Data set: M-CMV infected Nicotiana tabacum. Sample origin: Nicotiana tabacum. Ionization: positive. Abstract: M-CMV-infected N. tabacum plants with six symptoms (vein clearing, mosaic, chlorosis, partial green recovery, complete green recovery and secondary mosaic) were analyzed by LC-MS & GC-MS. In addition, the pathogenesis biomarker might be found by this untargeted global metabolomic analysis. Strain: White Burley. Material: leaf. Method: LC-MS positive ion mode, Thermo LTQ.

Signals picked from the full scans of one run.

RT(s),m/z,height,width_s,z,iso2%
33,449.2,9.8e3,3,-,-
33,663.9,9.5e3,5,-,-
33,330.7,9.4e3,6,-,-
33,996.5,8.7e3,3,-,-
33,262.1,4.8e4,3,-,-
33,208.8,4.6e4,5,-,-
33,474.9,3.8e4,3,1,-
33,264.9,3.4e4,5,-,-
33,193.0,3.3e4,5,-,-
33,362.1,2.8e4,3,-,-
33,839.7,2.8e4,2,-,-
33,559.1,2.8e4,3,-,-
33,276.2,2.7e4,2,-,-
33,513.0,2.6e4,6,1,-
33,574.2,2.2e4,3,-,-
33,696.8,2.2e4,3,-,-
33,259.0,2.0e4,3,-,-
33,624.9,2.0e4,3,-,-
33,718.1,1.9e4,3,-,-
33,652.4,1.8e4,4,-,-
33,890.3,1.8e4,5,-,-
33,675.6,1.8e4,4,-,-
33,747.0,1.7e4,5,-,-
33,629.2,1.6e4,2,-,-
33,889.1,1.6e4,2,-,-
33,258.2,1.5e4,3,-,-
33,925.6,1.5e4,4,-,-
33,518.1,1.5e4,3,-,-
33,602.0,1.5e4,5,-,-
33,419.7,1.4e4,5,-,-
33,483.7,1.4e4,4,-,-
33,954.3,1.3e4,5,-,-
33,768.6,1.3e4,4,-,-
33,268.8,1.3e4,5,-,-
33,632.0,1.3e4,3,-,-
33,288.7,1.3e4,3,-,-
33,896.9,1.3e4,3,-,-
33,831.6,1.2e4,3,-,-
33,802.1,1.2e4,4,-,-
33,447.1,1.2e4,4,-,-
33,605.4,1.1e4,4,-,-
33,581.7,1.0e4,3,-,-
33,895.5,9.9e3,4,-,-
33,525.1,9.9e3,6,-,-
33,267.8,9.8e3,3,-,-
33,842.9,9.6e3,4,-,-
33,855.4,9.5e3,4,-,-
33,924.3,9.0e3,2,-,-
33,743.0,8.5e3,5,-,-
33,177.9,4.0e4,5,-,-
33,364.5,3.9e4,5,-,-
33,212.2,3.8e4,2,-,-
33,703.0,3.7e4,3,1,-
33,238.7,3.4e4,3,-,-
33,573.1,3.4e4,5,-,-
33,416.9,3.1e4,5,-,-
33,213.0,3.1e4,4,-,-
33,416.1,2.6e4,4,-,-
33,260.8,2.5e4,4,-,-
33,653.1,2.4e4,4,-,-
33,445.2,2.4e4,4,-,-
33,530.1,2.4e4,2,-,-
33,254.9,2.2e4,5,-,-
33,609.1,2.2e4,5,-,-
33,246.2,2.1e4,4,-,-
33,577.0,2.0e4,3,-,-
33,537.7,2.0e4,4,-,-
33,540.0,1.9e4,6,-,-
33,603.1,1.9e4,5,-,-
33,418.0,1.9e4,3,-,-
33,433.2,1.9e4,5,-,-
33,884.0,1.8e4,4,-,-
33,730.8,1.8e4,4,-,-
33,661.0,1.8e4,5,-,-
33,971.8,1.8e4,2,-,-
33,206.1,1.8e4,5,-,-
33,305.1,1.7e4,3,-,-
33,408.6,1.7e4,4,-,-
33,255.8,1.7e4,4,-,-
33,414.8,1.6e4,4,-,-
33,904.3,1.6e4,3,-,-
33,474.0,1.6e4,4,-,-
33,773.9,1.5e4,7,-,-
33,306.7,1.5e4,3,-,-
33,673.4,1.4e4,2,-,-
33,934.0,1.3e4,4,-,-
33,256.9,1.3e4,5,-,-
33,874.0,1.3e4,2,1,-
33,643.0,1.2e4,5,-,-
33,648.2,1.2e4,3,-,-
33,847.6,1.1e4,2,-,-
33,933.0,1.1e4,3,-,-
33,757.8,1.1e4,3,-,-
33,888.4,1.1e4,3,-,-
33,877.5,1.0e4,2,-,-
33,692.5,9.8e3,4,-,-
33,784.4,8.5e3,4,-,-
33,244.9,8.4e3,4,-,-
34,183.0,3.5e4,5,-,-
34,380.3,3.5e4,1,-,-
34,461.1,3.0e4,5,-,-
34,346.2,3.0e4,4,-,-
34,204.4,2.9e4,5,-,-
34,400.6,2.6e4,5,-,-
34,286.7,2.4e4,4,-,-
34,671.0,2.1e4,3,-,-
34,595.1,2.0e4,4,-,-
34,748.1,1.7e4,4,-,-
34,402.2,1.7e4,5,-,-
34,431.6,1.6e4,3,-,-
34,500.9,1.6e4,5,-,-
34,560.9,1.6e4,2,-,-
34,631.3,1.5e4,3,-,-
34,770.3,1.4e4,4,-,-
34,499.0,1.4e4,5,-,-
34,759.2,1.4e4,5,-,-
34,750.0,1.3e4,3,-,-
34,843.9,1.2e4,5,-,-
34,981.6,1.2e4,4,-,-
34,665.3,1.2e4,4,-,-
34,437.2,1.2e4,3,-,-
34,464.4,1.0e4,3,-,-
34,86.1,9.9e3,3,-,-
34,810.8,9.0e3,3,-,-
34,536.5,8.9e3,3,-,-
34,767.4,8.9e3,2,-,-
34,555.2,8.7e3,3,-,-
34,588.9,3.9e4,5,-,-
34,346.4,3.4e4,5,-,-
34,263.9,3.3e4,5,-,-
34,689.0,1.8e4,5,-,-
34,801.5,1.8e4,4,-,-
34,545.1,1.8e4,3,-,-
34,482.9,1.7e4,2,-,-
34,698.0,1.6e4,3,-,-
34,379.0,1.5e4,6,-,-
34,546.1,1.5e4,5,-,-
34,516.1,1.5e4,5,-,-
34,576.2,1.4e4,2,-,-
34,761.1,1.2e4,5,-,-
34,598.9,1.2e4,4,-,-
34,404.0,1.2e4,3,-,-
34,978.2,1.1e4,4,-,-
34,788.5,8.4e3,4,-,-
35,589.9,2.7e4,6,-,-
35,467.5,2.1e4,3,1,-
35,530.9,1.9e4,6,-,-
35,557.0,1.8e4,5,-,-
35,975.2,1.8e4,3,-,-
35,684.3,1.8e4,3,-,-
35,588.4,1.7e4,3,-,-
35,558.2,1.4e4,7,-,-
35,418.9,1.9e4,2,-,-
35,415.7,1.6e4,2,-,-
35,780.9,1.1e4,6,-,-
36,567.0,1.9e4,3,-,-
36,302.8,1.5e4,6,-,-
36,286.2,1.4e4,5,-,-
36,436.8,1.2e4,3,-,-
36,566.1,1.2e4,3,-,-
36,583.0,1.1e4,3,-,-
36,767.8,9.7e3,4,-,-
36,428.2,8.2e3,4,-,-
36,298.7,3.7e4,3,-,-
36,300.6,3.2e4,3,-,-
36,734.9,1.9e4,3,-,-
36,816.7,1.6e4,6,-,-
36,568.0,1.4e4,2,-,-
36,522.9,1.2e4,3,-,-
36,635.9,8.2e3,2,-,-
36,317.2,4.2e4,6,1,-
36,550.8,3.8e4,2,1,-
36,300.9,2.8e4,3,-,-
36,453.0,2.8e4,3,-,-
36,173.0,2.5e4,3,-,-
36,604.8,2.4e4,2,1,-
36,564.9,1.9e4,3,-,-
36,434.9,1.8e4,3,-,-
36,650.7,1.6e4,3,-,-
36,238.0,1.5e4,3,-,-
36,666.9,1.4e4,4,-,-
36,581.0,1.4e4,3,-,-
36,383.0,1.4e4,5,-,-
36,726.8,1.1e4,4,-,-
36,455.0,1.0e4,3,-,-
36,353.0,9.9e3,8,-,-
36,652.9,9.9e3,2,-,-
36,850.9,9.7e3,6,-,-
37,518.8,4.2e4,3,1,-
37,239.0,3.2e4,2,-,-
37,602.8,3.0e4,4,1,-
37,520.9,3.0e4,3,1,-
37,351.0,2.2e4,3,-,-
37,664.8,2.1e4,2,-,-
37,552.9,1.8e4,2,-,-
37,467.0,1.7e4,7,-,-
37,803.0,1.4e4,4,-,-
37,818.7,1.2e4,4,-,-
37,720.8,1.2e4,6,-,-
37,804.8,1.1e4,4,-,-
37,699.0,9.0e3,3,-,-
37,352.0,8.9e3,3,-,-
37,472.6,8.2e3,3,-,-
37,406.9,4.7e4,2,-,-
37,588.8,4.5e4,2,-,-
37,490.8,3.9e4,2,-,-
37,704.6,3.3e4,4,-,-
37,658.8,3.2e4,3,-,-
37,422.8,2.7e4,3,-,-
37,338.9,2.3e4,2,-,-
37,506.9,2.2e4,3,-,-
37,590.7,2.0e4,4,-,-
37,802.6,1.7e4,4,-,-
37,732.9,1.6e4,3,-,-
37,787.9,1.4e4,4,-,-
37,940.6,1.2e4,3,-,-
37,866.7,1.1e4,4,-,-
37,723.8,1.1e4,3,-,-
37,492.9,9.0e3,5,-,-
37,806.7,8.7e3,3,-,-
37,909.7,8.7e3,6,-,-
38,656.8,4.5e4,2,1,-
38,574.7,3.4e4,2,-,-
38,756.5,3.3e4,2,-,-
38,740.7,3.1e4,2,1,-
38,672.6,2.6e4,2,1,-
38,768.9,2.2e4,3,-,-
38,634.8,2.1e4,4,-,-
38,824.6,2.0e4,4,1,-
38,742.8,2.0e4,3,1,-
38,718.6,1.8e4,4,-,-
38,762.6,1.6e4,3,-,-
38,970.5,1.5e4,4,1,-
38,965.9,1.5e4,2,-,-
38,602.4,1.4e4,4,-,-
38,876.7,1.4e4,2,-,-
38,764.7,1.4e4,4,-,-
38,709.6,1.3e4,4,-,-
38,994.6,1.3e4,2,-,-
38,640.8,1.3e4,3,1,-
38,708.6,1.2e4,2,-,-
38,724.5,1.2e4,2,-,-
38,916.7,1.2e4,4,-,-
38,984.8,1.2e4,4,1,-
38,856.6,1.2e4,2,-,-
38,760.0,1.0e4,4,-,-
38,578.8,9.7e3,3,-,-
38,928.5,8.5e3,3,-,-
38,878.6,4.8e4,2,-,-
38,376.0,4.6e4,2,-,-
38,716.7,3.8e4,2,-,-
38,510.8,3.7e4,3,1,-
38,548.7,3.0e4,2,-,-
38,630.2,2.8e4,3,-,-
38,462.8,2.7e4,2,-,-
38,632.8,2.6e4,2,-,-
38,714.6,2.6e4,2,-,-
38,752.8,2.3e4,4,1,-
38,213.1,2.1e4,4,-,-
38,800.6,2.1e4,2,-,-
38,668.9,2.0e4,3,1,-
38,758.7,1.9e4,2,-,-
38,630.8,1.6e4,3,-,-
38,882.7,1.6e4,2,-,-
38,678.7,1.6e4,2,-,-
38,980.4,1.5e4,3,-,-
38,748.6,1.5e4,2,-,-
38,755.3,1.5e4,4,-,-
38,964.7,1.5e4,4,-,-
38,881.7,1.4e4,3,-,-
38,999.6,1.2e4,4,-,-
38,887.7,1.2e4,4,-,-
38,921.6,1.2e4,2,-,-
38,997.7,1.1e4,2,-,-
38,845.7,1.1e4,2,-,-
38,790.0,1.1e4,7,-,-
38,978.6,1.1e4,2,-,-
38,799.6,1.0e4,2,-,-
38,892.0,9.6e3,5,-,-
38,526.8,5.1e4,2,-,-
38,536.7,4.9e4,1,-,-
38,784.6,4.9e4,1,1,-
38,786.7,4.5e4,2,-,-
38,275.0,3.8e4,2,-,-
38,358.9,3.4e4,2,-,-
38,191.0,3.2e4,3,-,-
38,610.8,3.1e4,2,-,-
38,788.6,2.7e4,1,-,-
38,790.8,2.7e4,1,1,-
38,342.9,2.6e4,2,-,-
38,442.9,2.6e4,3,-,-
38,776.0,2.3e4,2,-,-
38,426.9,2.2e4,2,-,-
38,936.6,2.2e4,2,-,-
38,862.5,2.2e4,2,-,-
38,700.0,2.2e4,3,-,-
38,872.7,2.1e4,3,1,-
38,954.6,2.0e4,1,-,-
38,780.5,2.0e4,2,-,-
38,369.0,2.0e4,2,-,-
38,622.7,1.9e4,2,-,-
38,706.6,1.8e4,4,-,-
38,259.0,1.8e4,2,-,-
38,837.7,1.8e4,2,1,-
38,696.8,1.8e4,4,-,-
38,828.6,1.8e4,3,1,-
38,944.6,1.7e4,2,-,-
38,864.5,1.6e4,2,-,-
38,991.6,1.6e4,2,-,-
38,912.6,1.6e4,2,-,-
38,570.8,1.5e4,3,-,-
38,907.7,1.5e4,2,1,-
38,705.7,1.5e4,3,-,-
38,985.6,1.5e4,2,1,-
38,956.5,1.4e4,5,1,-
38,906.6,1.4e4,3,-,-
38,585.8,1.3e4,2,-,-
38,846.7,1.3e4,4,-,-
38,830.6,1.3e4,2,-,-
38,866.4,1.3e4,4,-,-
38,360.9,1.3e4,3,-,-
38,667.7,1.3e4,2,-,-
38,971.3,1.3e4,1,1,-
38,586.8,1.3e4,4,1,-
38,961.1,1.2e4,3,-,-
38,976.6,1.2e4,2,-,-
38,857.4,1.2e4,2,-,-
38,990.6,1.2e4,2,-,-
38,947.7,1.0e4,3,-,-
38,798.8,1.0e4,8,-,-
38,109.0,9.0e3,4,-,-
38,915.9,9.0e3,3,-,-
38,595.9,8.2e3,3,-,-
39,868.5,3.8e4,2,1,-
39,189.0,3.6e4,2,-,-
39,271.1,3.5e4,1,-,-
39,325.4,3.4e4,2,-,-
39,684.7,3.3e4,2,-,-
39,612.7,3.1e4,2,1,-
39,620.8,3.1e4,4,-,-
39,778.5,2.9e4,2,-,-
39,516.7,2.7e4,2,-,-
39,662.1,2.5e4,2,1,-
39,694.7,2.4e4,2,1,-
39,734.6,2.4e4,2,1,-
39,177.2,2.3e4,1,-,-
39,941.8,2.2e4,1,-,-
39,850.6,2.2e4,1,1,-
39,918.7,2.1e4,1,-,-
39,774.6,2.0e4,2,-,-
39,596.8,2.0e4,4,-,-
39,682.7,1.9e4,1,-,-
39,348.9,1.8e4,2,-,-
39,783.8,1.8e4,2,-,-
39,524.0,1.8e4,2,-,-
39,792.6,1.7e4,3,-,-
39,729.0,1.6e4,5,-,-
39,432.8,1.6e4,2,-,-
39,345.0,1.6e4,3,-,-
39,834.9,1.5e4,4,-,-
39,739.8,1.5e4,4,-,-
39,855.6,1.5e4,2,-,-
39,654.8,1.5e4,2,-,-
39,902.6,1.5e4,3,-,-
39,608.0,1.4e4,2,-,-
39,769.8,1.4e4,3,-,-
39,836.7,1.4e4,2,-,-
39,211.1,1.4e4,3,-,-
39,841.7,1.3e4,3,-,-
39,538.9,1.3e4,1,-,-
39,727.7,1.3e4,4,-,-
39,972.9,1.1e4,4,-,-
39,900.6,1.1e4,4,-,-
39,333.1,1.0e4,1,-,-
39,651.7,1.0e4,2,-,-
39,853.7,1.0e4,5,-,-
39,974.8,9.9e3,1,-,-
39,892.8,9.7e3,2,-,-
39,502.1,9.3e3,2,-,-
39,820.7,8.8e3,4,-,-
39,223.1,4.3e4,2,-,-
39,144.0,3.1e4,2,-,-
39,324.1,2.3e4,4,-,-
39,222.2,2.3e4,2,-,-
39,491.9,1.9e4,1,-,-
39,237.3,1.7e4,2,-,-
39,559.9,8.2e3,2,-,-
40,304.2,2.1e4,6,-,-
40,321.1,4.1e4,1,-,-
40,320.1,1.1e4,1,-,-
40,338.3,4.4e4,3,-,-
40,277.2,2.7e4,1,-,-
41,307.1,3.5e4,2,1,-
41,108.0,2.6e4,2,-,-
41,88.1,2.3e4,11,-,-
41,291.2,1.2e4,2,-,-
41,276.5,1.1e4,2,-,-
41,184.1,3.9e4,6,-,-
41,294.8,3.3e4,2,-,-
41,251.1,1.7e4,2,-,-
